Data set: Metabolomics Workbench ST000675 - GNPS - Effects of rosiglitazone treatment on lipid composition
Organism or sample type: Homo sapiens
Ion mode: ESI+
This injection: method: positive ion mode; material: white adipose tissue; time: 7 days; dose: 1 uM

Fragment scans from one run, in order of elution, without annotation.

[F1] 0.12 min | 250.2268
{"peaks": [[57.0335, 1], [83.0664, 3], [84.0850, 6], [107.0583, 4], [123.0754, 1], [123.0826, 2], [124.0881, 23], [125.1034, 5], [149.0583, 4], [149.1078, 1], [166.1323, 39], [167.1599, 2], [208.1808, 55], [215.0854, 8], [215.1257, 2], [233.1699, 3], [250.2264, 100]]}

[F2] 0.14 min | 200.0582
{"peaks": [[54.9873, 6], [71.9518, 2], [98.9721, 100], [139.9956, 20], [158.9878, 6], [159.0259, 17], [165.0840, 2], [183.0966, 3], [200.0565, 5]]}

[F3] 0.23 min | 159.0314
{"peaks": [[54.9876, 14], [55.0228, 7], [56.9690, 5], [71.9531, 10], [79.0581, 2], [81.0756, 2], [97.0654, 32], [98.9759, 100], [141.0900, 45], [159.0326, 12]]}

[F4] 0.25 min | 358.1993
{"peaks": [[152.0638, 6], [229.0407, 5], [256.9656, 22], [265.0695, 3], [297.9742, 3], [341.0937, 100], [358.2031, 10]]}

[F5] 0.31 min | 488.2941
{"peaks": [[87.0423, 27], [89.0580, 49], [91.0453, 14], [103.0336, 24], [131.0611, 6], [133.0803, 64], [137.0589, 8], [151.0884, 9], [175.0884, 14], [177.1046, 61], [201.1015, 8], [221.1333, 17], [239.1342, 32], [259.1064, 12], [263.1450, 9], [283.1618, 17], [327.2030, 10], [353.2016, 10], [371.2094, 35], [415.2439, 33], [419.2194, 7], [437.2531, 34], [459.2672, 12], [463.2283, 16], [471.2492, 41], [476.9271, 100], [477.2645, 13], [482.9359, 22]]}

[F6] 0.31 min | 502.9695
{"peaks": [[87.0488, 5], [89.0599, 8], [103.0402, 5], [133.0851, 16], [147.0674, 6], [155.0651, 3], [177.1144, 5], [195.1198, 4], [219.1205, 4], [221.1373, 5], [235.1183, 3], [239.1382, 3], [243.1208, 2], [279.1473, 3], [287.1581, 3], [327.2010, 5], [371.2303, 11], [375.2008, 4], [415.2536, 9], [415.2699, 3], [432.2878, 3], [476.3112, 7], [481.9537, 2], [490.2841, 2], [491.2784, 4], [491.9606, 7], [497.2942, 48], [502.9684, 100]]}

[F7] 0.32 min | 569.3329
{"peaks": [[87.0456, 3], [89.0614, 8], [103.0408, 4], [133.0857, 14], [155.0697, 3], [177.1101, 7], [195.1205, 5], [199.0981, 2], [221.1344, 2], [239.1470, 4], [243.1243, 3], [283.1748, 5], [287.1471, 4], [297.1527, 2], [327.1959, 4], [331.1741, 4], [371.2241, 4], [411.2261, 3], [415.2571, 2], [419.2327, 4], [459.2861, 2], [551.8036, 3], [552.3064, 24], [556.3273, 4], [560.5848, 6], [560.8188, 64], [564.8384, 6], [569.3312, 100]]}

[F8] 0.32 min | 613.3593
{"peaks": [[89.0614, 6], [103.0394, 2], [131.0701, 2], [133.0849, 9], [155.0685, 2], [177.1119, 6], [195.1214, 3], [239.1468, 3], [243.1253, 2], [283.1736, 3], [287.1447, 3], [297.1538, 2], [327.1992, 3], [331.1779, 2], [358.2022, 2], [367.1951, 2], [371.2263, 2], [375.1956, 3], [415.2534, 3], [419.2263, 2], [517.2808, 2], [560.8243, 2], [596.3286, 19], [604.6117, 6], [604.8434, 52], [605.3461, 2], [608.8663, 7], [613.3586, 100]]}

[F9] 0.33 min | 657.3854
{"peaks": [[89.0595, 3], [103.0394, 2], [133.0850, 6], [177.1106, 4], [195.1224, 2], [221.1408, 1], [235.1199, 2], [239.1470, 2], [283.1753, 2], [327.1997, 2], [375.1935, 2], [385.2030, 1], [415.2505, 2], [419.2305, 2], [429.2348, 1], [459.2774, 2], [476.2977, 1], [507.7957, 1], [543.3069, 2], [609.3077, 2], [626.8453, 1], [639.3670, 1], [639.8646, 1], [640.3512, 10], [648.6253, 1], [648.8710, 33], [652.8893, 3], [657.3794, 100]]}

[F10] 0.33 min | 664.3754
{"peaks": [[131.0662, 2], [133.0855, 12], [137.0542, 2], [175.0940, 2], [177.1121, 6], [191.0942, 2], [219.1205, 3], [239.1415, 3], [283.1743, 3], [287.1501, 3], [331.1804, 2], [358.2151, 3], [371.2263, 2], [375.2017, 2], [419.2265, 4], [436.2548, 2], [455.2463, 2], [473.2545, 2], [476.2979, 2], [499.2596, 2], [597.8502, 2], [647.3599, 12], [653.0419, 6], [655.8560, 23], [655.8993, 2], [658.7131, 6], [659.0530, 3], [664.3835, 100]]}

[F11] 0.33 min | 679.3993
{"peaks": [[89.0609, 4], [133.0859, 9], [177.1130, 5], [195.1213, 2], [221.1381, 2], [239.1467, 4], [243.1257, 3], [283.1689, 3], [327.1975, 3], [371.2253, 3], [375.2014, 3], [415.2451, 2], [459.2747, 3], [507.2702, 2], [517.2976, 2], [520.3388, 2], [547.3367, 4], [551.3133, 2], [662.0504, 4], [662.3718, 8], [667.7265, 6], [668.0632, 4], [670.8824, 27], [673.3931, 9], [673.7329, 6], [674.0755, 2], [674.9094, 5], [679.3978, 100]]}

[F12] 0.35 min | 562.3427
{"peaks": [[89.0569, 7], [112.8888, 5], [133.0814, 22], [155.0697, 6], [175.0827, 6], [177.0982, 4], [177.1102, 4], [221.1322, 4], [243.1167, 11], [272.8142, 4], [287.1342, 2], [360.1920, 2], [371.2172, 2], [375.2007, 8], [415.2266, 10], [464.2006, 4], [499.2667, 5], [500.7815, 2], [545.2955, 80], [545.3255, 3], [553.8092, 100]]}

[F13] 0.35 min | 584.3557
{"peaks": [[89.0610, 10], [133.0872, 11], [177.1163, 12], [195.1205, 4], [199.1008, 4], [270.8278, 3], [292.8790, 4], [327.2043, 6], [331.1830, 3], [333.1920, 3], [371.2499, 4], [415.2586, 6], [486.2213, 6], [535.2059, 3], [567.3236, 41], [575.8452, 67], [582.4054, 4], [584.3566, 100]]}

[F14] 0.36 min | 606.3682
{"peaks": [[89.0621, 7], [112.8968, 5], [133.0858, 7], [177.1090, 4], [287.1497, 5], [371.2238, 7], [375.2004, 12], [419.2289, 5], [450.7983, 5], [589.3370, 25], [597.8577, 70], [604.3417, 6], [606.3690, 100]]}

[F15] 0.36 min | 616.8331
{"peaks": [[89.0625, 2], [112.8929, 2], [114.8957, 4], [133.0865, 6], [136.9394, 6], [138.9354, 3], [218.9471, 4], [234.9172, 7], [262.7524, 5], [292.8734, 5], [294.8739, 6], [316.9185, 4], [318.9185, 3], [321.1281, 4], [332.8907, 3], [374.8756, 2], [409.1869, 6], [453.2068, 7], [497.2354, 4], [518.2579, 2], [519.2271, 3], [541.2610, 5], [548.7751, 2], [564.2960, 4], [586.7861, 2], [607.2675, 4], [608.3216, 48], [616.8335, 100]]}

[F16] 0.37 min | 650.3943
{"peaks": [[89.0622, 8], [177.1061, 6], [371.2186, 7], [375.2008, 8], [619.2576, 6], [633.3670, 17], [641.2534, 18], [641.8630, 11], [641.8826, 41], [642.3665, 6], [648.2069, 6], [648.2213, 8], [650.3901, 100]]}

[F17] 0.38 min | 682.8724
{"peaks": [[89.0630, 2], [133.0859, 1], [136.9402, 1], [176.8708, 2], [270.8301, 1], [277.1085, 2], [318.9197, 2], [365.1496, 2], [365.1617, 2], [409.1555, 1], [409.1727, 1], [409.1961, 2], [418.8201, 1], [453.2063, 2], [497.2230, 2], [497.2425, 2], [499.2706, 1], [541.2634, 5], [581.2606, 6], [585.2862, 6], [625.2720, 4], [639.3652, 4], [652.2991, 2], [652.3405, 3], [652.7317, 4], [673.8124, 1], [674.3612, 25], [682.8713, 100]]}

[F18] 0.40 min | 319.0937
{"peaks": [[94.9301, 5], [112.8974, 2], [122.9214, 2], [136.9397, 30], [138.9380, 39], [160.9052, 2], [176.8751, 2], [176.9303, 2], [186.8288, 1], [218.9410, 13], [220.9035, 5], [220.9433, 20], [220.9988, 3], [234.9146, 8], [235.0086, 1], [236.9113, 8], [236.9207, 4], [236.9393, 1], [237.0280, 3], [237.0375, 1], [237.0534, 1], [274.9086, 10], [319.0942, 100]]}

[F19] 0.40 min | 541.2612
{"peaks": [[112.8915, 3], [133.0896, 2], [136.9419, 3], [136.9716, 1], [180.9683, 2], [263.0614, 3], [278.9441, 6], [285.1006, 3], [294.9289, 3], [295.0121, 2], [300.9788, 1], [376.9273, 11], [376.9465, 2], [454.8980, 2], [459.0699, 4], [523.8097, 4], [532.2899, 2], [532.3192, 4], [541.2606, 100]]}

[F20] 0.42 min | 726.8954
{"peaks": [[176.8699, 4], [295.0096, 2], [497.2363, 6], [551.5046, 6], [629.3089, 4], [718.3929, 40], [726.8911, 100]]}

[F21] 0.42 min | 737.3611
{"peaks": [[736.8489, 11], [737.3586, 100], [737.4216, 13], [737.4574, 5], [737.8152, 3]]}

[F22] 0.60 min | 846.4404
{"peaks": [[119.0863, 12], [135.0807, 3], [281.1378, 7], [415.2094, 100], [432.2366, 43], [846.4355, 19]]}

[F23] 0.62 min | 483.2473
{"peaks": [[69.0482, 37], [119.0890, 19], [415.1892, 5], [415.2082, 15], [415.2245, 9], [423.2215, 5], [483.2502, 100]]}

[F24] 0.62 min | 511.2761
{"peaks": [[97.0725, 6], [97.0805, 3], [182.9504, 4], [437.1774, 8], [437.1959, 28], [453.1728, 100], [511.2765, 28]]}

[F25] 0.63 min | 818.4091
{"peaks": [[119.0865, 5], [295.1185, 3], [387.1825, 20], [404.2040, 12], [415.2125, 100], [432.2387, 44], [818.4042, 24]]}

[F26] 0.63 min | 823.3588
{"peaks": [[409.1250, 2], [409.1574, 14], [409.2706, 2], [437.1906, 100], [453.1663, 11], [453.1936, 2]]}

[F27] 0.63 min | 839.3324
{"peaks": [[425.1404, 19], [453.1688, 100], [839.3268, 13]]}

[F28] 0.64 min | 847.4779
{"peaks": [[119.0867, 18], [120.0899, 5], [135.0813, 5], [281.1395, 8], [282.1420, 3], [295.1193, 2], [415.2122, 100], [416.2162, 95], [432.2387, 44], [433.2428, 44]]}

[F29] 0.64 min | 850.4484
{"peaks": [[119.0883, 15], [120.0889, 3], [136.0837, 8], [282.1352, 3], [282.1554, 5], [415.2120, 27], [416.2158, 65], [417.2161, 85], [417.2555, 4], [418.2221, 59], [418.2507, 4], [419.2096, 2], [419.2306, 28], [432.2318, 24], [433.2409, 51], [434.2166, 6], [434.2435, 58], [435.2458, 44], [436.2513, 10], [437.1944, 15], [577.5208, 9], [850.4446, 100]]}

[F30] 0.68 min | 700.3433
{"peaks": [[269.2104, 4], [286.1433, 100], [415.2102, 25], [700.3393, 58]]}

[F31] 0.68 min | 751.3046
{"peaks": [[337.1048, 24], [437.1938, 100], [751.2995, 13]]}

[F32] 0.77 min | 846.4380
{"peaks": [[119.0858, 11], [135.0807, 3], [281.1383, 6], [415.2106, 100], [432.2362, 27], [846.4380, 14]]}

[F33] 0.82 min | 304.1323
{"peaks": [[113.0610, 15], [211.0706, 7], [226.0877, 2], [244.0957, 4], [255.0779, 25], [256.0874, 65], [257.0845, 2], [272.1019, 18], [273.1152, 10], [287.1466, 4], [304.1313, 100]]}

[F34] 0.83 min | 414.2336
{"peaks": [[88.1148, 3], [91.0572, 2], [107.0876, 8], [111.0423, 3], [117.0699, 3], [119.0865, 90], [129.0540, 5], [133.0636, 8], [135.0810, 19], [145.1032, 3], [156.0939, 2], [159.1171, 4], [171.1152, 2], [181.0984, 2], [187.1140, 4], [199.1117, 4], [207.0996, 6], [217.1226, 3], [257.0562, 3], [261.1140, 4], [263.1277, 43], [313.1183, 8], [369.1814, 12], [397.1991, 100], [414.2307, 82]]}

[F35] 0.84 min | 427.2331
{"peaks": [[59.0623, 100]]}

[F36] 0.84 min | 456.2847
{"peaks": [[59.0666, 19], [88.1126, 100], [344.9489, 13], [358.9378, 20]]}

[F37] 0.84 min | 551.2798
{"peaks": [[338.0179, 8], [393.0683, 13], [393.0860, 17], [394.0877, 17], [449.1357, 11], [450.1555, 100], [453.1577, 3], [491.0948, 3], [495.2080, 52], [495.2355, 6]]}

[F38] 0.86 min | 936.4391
{"peaks": [[119.0886, 7], [135.0804, 6], [281.1419, 7], [393.0846, 12], [397.1990, 2], [415.2080, 100], [432.2306, 32], [437.1982, 3], [449.1454, 79], [505.2107, 16], [522.2348, 34], [919.5958, 3], [936.4368, 48]]}

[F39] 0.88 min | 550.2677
{"peaks": [[260.9957, 3], [337.0223, 4], [393.0845, 12], [437.1906, 1], [449.1497, 27], [494.2058, 23], [550.2679, 100]]}

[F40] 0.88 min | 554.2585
{"peaks": [[195.0418, 7], [313.1183, 4], [369.1836, 2], [425.1127, 20], [481.1731, 100], [537.2392, 7], [554.2618, 10]]}

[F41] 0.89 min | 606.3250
{"peaks": [[102.1285, 100], [337.0255, 5], [365.1375, 12], [393.0892, 32], [449.1489, 50], [451.1792, 18], [548.1606, 8], [550.2358, 68]]}

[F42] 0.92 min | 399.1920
{"peaks": [[83.0492, 3], [129.0710, 3], [175.0165, 7], [227.0390, 6], [227.0538, 3], [256.9686, 6], [287.0676, 34], [299.1610, 5], [338.9624, 10], [338.9715, 5], [343.1288, 100], [399.1933, 71]]}

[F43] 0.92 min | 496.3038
{"peaks": [[100.1146, 20], [119.0835, 15], [393.1829, 20], [437.1795, 7], [496.3017, 100]]}

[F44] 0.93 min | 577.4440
{"peaks": [[59.0636, 4], [140.1347, 9], [140.1473, 8], [289.2220, 100], [289.2445, 5], [467.1515, 10], [495.1935, 7]]}

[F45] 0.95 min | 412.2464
{"peaks": [[83.0859, 10], [100.1134, 65], [261.1128, 2], [352.1931, 4], [412.2494, 100]]}

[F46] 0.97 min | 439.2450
{"peaks": [[91.0545, 3], [111.0447, 4], [119.0879, 100], [133.0669, 18], [172.9441, 5], [212.9323, 10], [229.1196, 10], [230.8968, 23], [256.9672, 13], [261.1093, 33], [261.1238, 15], [305.1790, 9], [318.9629, 9], [319.1444, 24], [376.9226, 7], [378.9146, 7], [394.9370, 10], [395.0253, 14], [421.0430, 7], [439.2497, 86]]}

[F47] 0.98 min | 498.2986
{"peaks": [[83.0521, 3], [195.0347, 14], [283.1792, 6], [336.1267, 6], [344.9494, 8], [372.9668, 45], [385.0190, 4], [393.9895, 2], [399.2062, 2], [425.1164, 78], [438.1008, 7], [438.2175, 16], [455.1992, 5], [455.2217, 7], [463.1198, 10], [481.1598, 34], [481.1809, 100], [498.2979, 93]]}

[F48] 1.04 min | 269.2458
{"peaks": [[67.0573, 16], [69.0797, 22], [121.0962, 22], [123.1125, 51], [131.0880, 30], [144.1606, 8], [151.1471, 24], [208.9642, 10], [210.1667, 38], [251.2041, 95], [252.1584, 100]]}

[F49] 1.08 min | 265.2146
{"peaks": [[95.0828, 9], [116.0514, 3], [141.0896, 3], [149.0196, 15], [151.1160, 3], [204.9425, 15], [205.0766, 17], [205.0826, 7], [248.1244, 4], [265.2166, 100]]}

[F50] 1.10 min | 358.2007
{"peaks": [[91.0583, 7], [95.0574, 2], [107.0596, 10], [107.0758, 2], [121.0749, 3], [135.0905, 50], [149.0205, 7], [149.0275, 2], [152.0619, 13], [167.0852, 3], [205.0913, 4], [229.0407, 2], [239.0656, 5], [256.9626, 33], [298.1854, 5], [313.1448, 23], [341.0893, 100], [358.2010, 62]]}

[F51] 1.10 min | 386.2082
{"peaks": [[74.0974, 11], [119.0852, 23], [159.0822, 19], [173.1302, 8], [173.1448, 12], [183.1241, 8], [201.1282, 14], [215.1462, 13], [219.1372, 61], [243.0505, 3], [257.0546, 10], [313.1207, 100], [369.1793, 29], [369.2136, 37], [386.2097, 44]]}
